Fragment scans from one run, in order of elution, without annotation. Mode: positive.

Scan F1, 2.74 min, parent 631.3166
intense: 135.000; 199.077; 244.086; 277.116; 373.189; 398.190; 421.122; 453.402; 527.271; 574.729; 586.214; 597.257; 628.798; 631.316

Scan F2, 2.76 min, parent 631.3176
intense: 631.317
moderate: 283.145; 284.136; 329.198; 380.176; 390.713; 443.267; 458.233; 503.275; 558.258; 575.587; 626.364; 629.261; 629.754

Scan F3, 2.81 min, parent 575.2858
intense: 311.171; 339.166; 566.279; 575.287
moderate: 329.193; 396.189; 400.233; 465.209; 483.215; 484.738; 497.278; 554.308; 566.780; 570.312

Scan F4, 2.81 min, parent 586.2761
intense: 586.276
moderate: 229.158; 399.228; 576.290
faint: 171.080; 230.148; 255.153; 287.163; 311.165; 339.161; 558.026; 566.278; 575.275; 575.792

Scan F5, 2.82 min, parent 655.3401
intense: 655.336
moderate: 127.088; 171.076; 260.124; 261.130; 284.148; 348.149; 414.187; 467.963; 485.229; 552.228; 560.169; 564.738; 609.254

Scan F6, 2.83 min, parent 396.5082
intense: 175.120; 252.102; 280.106; 284.097; 313.128; 323.142; 328.116; 371.826; 377.011
moderate: 143.079; 262.157; 340.656; 386.234; 392.837

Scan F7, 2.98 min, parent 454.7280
intense: 189.089
moderate: 171.074; 190.093; 193.094; 293.100; 323.220; 341.685; 353.169; 368.155; 369.676; 394.468; 397.662; 436.175; 446.546

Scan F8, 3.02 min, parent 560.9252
intense: 143.118; 171.114; 213.095; 325.162; 504.228; 504.558; 504.891
moderate: 171.078; 230.114; 271.142; 272.122; 354.225; 505.899; 526.001

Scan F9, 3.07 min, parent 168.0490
intense: 105.071; 115.056; 118.943; 125.983; 128.981; 133.049; 135.040; 136.038; 139.122; 142.062; 148.008; 150.039; 156.139; 166.013

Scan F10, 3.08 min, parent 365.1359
intense: 365.134
moderate: 128.954; 146.131; 184.987; 223.077; 234.114; 244.768; 309.063; 323.063; 324.098; 329.809; 341.104; 345.071; 363.081

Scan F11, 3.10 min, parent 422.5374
intense: 211.145
moderate: 131.004; 154.074; 189.096; 212.145; 226.111; 275.122; 320.133; 333.167; 340.204; 377.014; 380.223; 386.019; 416.869

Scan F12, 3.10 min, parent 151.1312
intense: 134.097; 135.104; 151.133
moderate: 120.082; 133.067; 136.108
faint: 93.071; 94.062; 98.977; 104.011; 107.074; 110.972; 134.938; 149.124

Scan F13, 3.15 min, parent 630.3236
intense: 630.320
moderate: 129.101; 130.050; 147.077; 184.070; 227.107; 240.137; 241.133; 244.128; 245.130; 291.125; 302.171; 393.176; 627.359

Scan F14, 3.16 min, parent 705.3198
intense: 171.075; 260.125; 705.318
moderate: 120.079; 143.083; 188.101; 271.139; 290.150; 418.202; 446.204; 477.148; 498.065; 577.258; 644.008

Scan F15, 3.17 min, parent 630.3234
intense: 244.127; 630.325
moderate: 120.085; 129.103; 147.076; 155.092; 158.092; 297.128; 325.141; 338.203; 369.187; 484.186; 502.191; 570.813

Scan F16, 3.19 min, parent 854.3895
intense: 644.010
moderate: 511.267; 585.118; 645.015; 776.339; 776.835; 843.403; 843.894
faint: 245.142; 379.982; 522.060; 636.862; 642.777; 777.375

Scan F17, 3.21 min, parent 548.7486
intense: 229.154; 369.136
moderate: 183.149; 240.101; 241.084; 258.106; 261.092; 338.138; 443.735; 474.201; 474.686; 517.237; 540.230; 548.752

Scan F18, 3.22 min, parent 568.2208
intense: 471.217; 566.260; 568.220
moderate: 155.080; 209.101; 213.027; 424.122; 438.675; 479.110; 493.225; 504.951; 521.124; 560.723; 565.741

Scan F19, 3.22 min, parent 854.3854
intense: 644.008
moderate: 256.163; 323.131; 393.476; 474.933; 490.971; 536.920; 615.227; 622.063; 645.013; 647.499; 761.839; 776.824; 805.672

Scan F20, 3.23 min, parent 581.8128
intense: 496.759; 581.814
moderate: 171.076; 199.111; 211.138; 234.958; 276.123; 344.178; 354.004; 412.229; 497.259; 497.765; 573.731; 578.271

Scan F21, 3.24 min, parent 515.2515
intense: 437.205
moderate: 129.101; 138.072; 143.078; 157.096; 171.075; 187.107; 244.132; 339.165; 394.203; 437.706; 438.203; 462.222; 515.253

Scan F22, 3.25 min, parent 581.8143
intense: 183.147; 496.759; 497.263; 581.811
moderate: 143.116; 155.081; 171.077; 183.080; 240.167; 425.210; 442.242; 497.763; 498.262; 555.285

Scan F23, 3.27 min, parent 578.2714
intense: 143.117; 171.078; 493.214; 493.723; 496.760; 497.267; 578.264
moderate: 143.085; 171.114; 183.148; 332.122; 400.194; 555.281; 576.262

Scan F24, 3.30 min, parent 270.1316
intense: 270.130
moderate: 177.009; 211.143
faint: 131.001; 142.979; 158.961; 167.028; 172.949; 174.052; 179.032; 187.044; 193.027; 223.083; 234.095

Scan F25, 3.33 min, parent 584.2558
intense: 171.077; 584.256
moderate: 309.182; 428.340; 482.203; 482.702; 493.222; 496.758; 497.263; 555.309; 581.814; 581.950; 582.266; 582.310

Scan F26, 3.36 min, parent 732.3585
intense: 311.068; 312.082; 329.078; 330.094; 348.108; 521.205; 522.215; 540.228
moderate: 267.078; 494.213; 521.290; 523.214; 525.192; 541.232

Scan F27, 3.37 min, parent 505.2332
intense: 295.094; 313.105; 331.116; 505.232
moderate: 211.149; 249.091; 267.099; 285.108; 303.121; 304.129; 314.107; 314.165; 315.116; 332.121

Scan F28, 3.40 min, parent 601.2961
intense: 414.233; 508.262; 508.763; 601.293
moderate: 143.083; 159.076; 171.075; 172.081; 226.160; 244.166; 285.119; 415.231; 488.258; 509.268

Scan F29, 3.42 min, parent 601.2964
intense: 508.263; 601.294
moderate: 143.081; 171.074; 187.067; 188.102; 214.116; 244.165; 285.120; 301.186; 414.234; 415.235; 508.767; 509.264

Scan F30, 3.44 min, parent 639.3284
intense: 639.326
moderate: 155.083; 171.077; 318.131; 339.167; 353.217; 411.729; 415.181; 496.761; 497.262; 509.268; 555.288; 585.250; 612.308

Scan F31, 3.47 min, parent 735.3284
intense: 644.009; 735.328
moderate: 171.080; 215.144; 231.090; 242.113; 282.128; 304.117; 357.136; 377.018; 386.015; 414.162; 509.020; 622.021

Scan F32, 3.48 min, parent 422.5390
intense: 129.103; 131.002; 143.082; 171.080; 249.084; 260.134; 271.080; 321.134; 333.011; 353.961; 377.015; 380.223; 390.128; 420.489

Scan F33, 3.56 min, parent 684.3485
intense: 684.347
moderate: 143.080; 171.077; 226.120; 284.160; 300.114; 549.761; 567.579; 591.199; 592.240; 593.723; 622.021; 643.782; 678.297

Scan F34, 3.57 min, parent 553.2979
intense: 230.112
moderate: 133.062; 213.089; 231.111; 248.999; 272.165; 308.112; 328.076; 374.055; 421.257; 444.194; 469.544; 551.268; 553.294

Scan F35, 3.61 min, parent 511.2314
intense: 267.109
moderate: 229.154; 268.113
faint: 135.007; 155.081; 159.080; 264.094; 266.084; 267.160; 269.111; 315.114; 328.216; 382.158; 392.699

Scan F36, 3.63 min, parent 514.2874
intense: 229.154
moderate: 159.077; 286.141; 328.217
faint: 183.150; 187.069; 211.143; 230.158; 267.107; 381.143; 474.226; 478.261; 512.717; 514.281

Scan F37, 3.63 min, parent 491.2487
intense: 263.137
moderate: 181.099; 209.092; 214.191; 226.119; 229.114; 245.126; 264.142; 308.783; 359.152; 390.167; 471.681; 484.220; 491.244

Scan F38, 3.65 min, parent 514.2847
intense: 229.156
moderate: 127.087; 140.079; 183.088; 187.075; 201.940; 257.122; 301.048; 313.156; 430.206; 465.890; 467.188; 502.860; 511.897

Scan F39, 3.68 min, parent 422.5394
intense: 109.102; 131.003; 175.007; 185.041; 188.067; 208.172; 212.139; 214.002; 238.996; 252.048; 314.235; 377.010; 387.134; 418.150

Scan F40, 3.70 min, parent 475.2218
intense: 229.154
moderate: 110.062; 136.078; 183.150; 184.059; 204.132; 219.080; 226.015; 230.153; 285.141; 297.879; 370.070; 469.842; 475.224

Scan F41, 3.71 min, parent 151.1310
intense: 134.096; 135.103
moderate: 106.063; 121.086; 122.056; 136.107; 151.132
faint: 95.070; 109.064; 120.098; 128.986; 132.003; 139.061; 145.014

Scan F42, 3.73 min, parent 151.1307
intense: 135.105; 151.130
moderate: 91.056; 92.046; 119.017; 120.083; 134.095; 136.107; 142.076
faint: 104.052; 110.972; 119.082; 131.972; 149.059

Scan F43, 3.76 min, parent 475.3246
intense: 475.323
moderate: 229.151; 245.125; 246.134
faint: 171.080; 177.095; 181.064; 267.110; 363.195; 384.223; 385.245; 391.662; 422.695; 473.776

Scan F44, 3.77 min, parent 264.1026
intense: 264.102
moderate: 169.057; 245.129
faint: 106.028; 109.991; 120.048; 120.082; 138.056; 153.064; 155.084; 160.053; 177.020; 199.060; 229.050

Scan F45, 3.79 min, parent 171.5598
intense: 160.051; 169.055
moderate: 137.048; 141.032; 142.042; 149.044; 151.046; 159.037; 160.181
faint: 123.032; 127.011; 138.056; 150.035; 163.037

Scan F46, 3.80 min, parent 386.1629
intense: 264.101
moderate: 228.081; 245.126; 265.099; 301.086; 317.056; 345.052
faint: 157.132; 201.095; 217.136; 283.077; 299.050; 325.058; 364.088

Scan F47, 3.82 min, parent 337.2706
intense: 136.062; 148.061; 204.123; 337.270
moderate: 149.063; 167.983; 205.122; 207.080; 217.061; 227.072; 246.974; 288.130; 306.814; 335.169

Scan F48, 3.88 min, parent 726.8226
intense: 260.124; 726.816
moderate: 127.051; 171.076; 187.077; 261.131; 274.941; 534.231; 561.743; 577.575; 622.032; 644.004; 668.325; 716.854

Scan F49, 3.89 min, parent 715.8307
intense: 260.125; 715.828
moderate: 171.076; 244.091; 261.127; 313.149; 372.153; 578.263; 656.296; 672.322
faint: 493.262; 513.235; 517.232; 655.306

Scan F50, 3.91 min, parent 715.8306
intense: 260.123
moderate: 171.073; 261.130; 269.131; 328.216; 355.198; 407.202; 483.258; 577.252; 578.264; 648.299; 655.296; 656.294; 715.822

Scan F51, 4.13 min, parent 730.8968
intense: 187.107; 244.127; 399.183; 610.812; 622.033; 644.005; 730.894
moderate: 171.109; 227.105; 263.096; 344.185; 384.227; 488.768; 728.023

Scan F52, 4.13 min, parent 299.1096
intense: 299.110
moderate: 93.073; 165.010; 176.117; 188.126; 209.003; 213.070; 247.245; 253.130; 258.068; 259.256; 262.141; 265.251; 282.205

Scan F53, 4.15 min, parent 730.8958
intense: 622.028; 730.900
moderate: 143.122; 199.105; 244.121; 312.013; 366.152; 399.195; 442.242; 486.281; 558.099; 642.001; 666.865; 722.262

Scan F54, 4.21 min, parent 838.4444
intense: 230.113; 337.223; 365.217; 594.319; 838.443
moderate: 155.080; 183.148; 252.137; 403.488; 492.732; 528.959; 542.904; 595.331; 644.014

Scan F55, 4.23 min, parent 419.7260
intense: 230.113
moderate: 121.088; 131.000; 183.150; 217.129; 222.012; 245.126; 315.662; 353.948; 365.218; 373.210; 377.014; 381.213; 399.203

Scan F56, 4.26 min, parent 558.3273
intense: 360.188
moderate: 126.053; 130.050; 171.075; 171.149; 173.093; 194.024; 263.138; 279.113; 310.152; 361.196; 455.149; 534.231; 547.253

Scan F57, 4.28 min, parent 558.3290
intense: 263.139; 360.192
moderate: 171.148; 211.025; 223.104; 250.184; 253.149; 264.135; 283.144; 294.981; 355.120; 361.192; 362.201; 426.686

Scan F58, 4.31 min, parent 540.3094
intense: 215.135
moderate: 200.140; 201.134; 228.131; 230.166; 316.186; 368.223; 410.723; 417.744; 424.248; 433.239; 481.765; 497.559; 537.300

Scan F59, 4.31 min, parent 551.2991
intense: 200.137; 326.206; 438.236
moderate: 147.080; 228.147; 250.115; 310.166; 339.162; 351.104; 389.220; 437.734; 494.713; 523.243; 551.301

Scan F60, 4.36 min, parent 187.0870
intense: 187.086
moderate: 97.968; 102.048; 119.047; 125.051; 125.099; 143.051; 145.016; 146.998; 149.117; 171.099; 176.032; 184.075; 185.070

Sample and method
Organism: Streptococcus gordonii
Mass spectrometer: maXis
Material: biofilm extract
Title: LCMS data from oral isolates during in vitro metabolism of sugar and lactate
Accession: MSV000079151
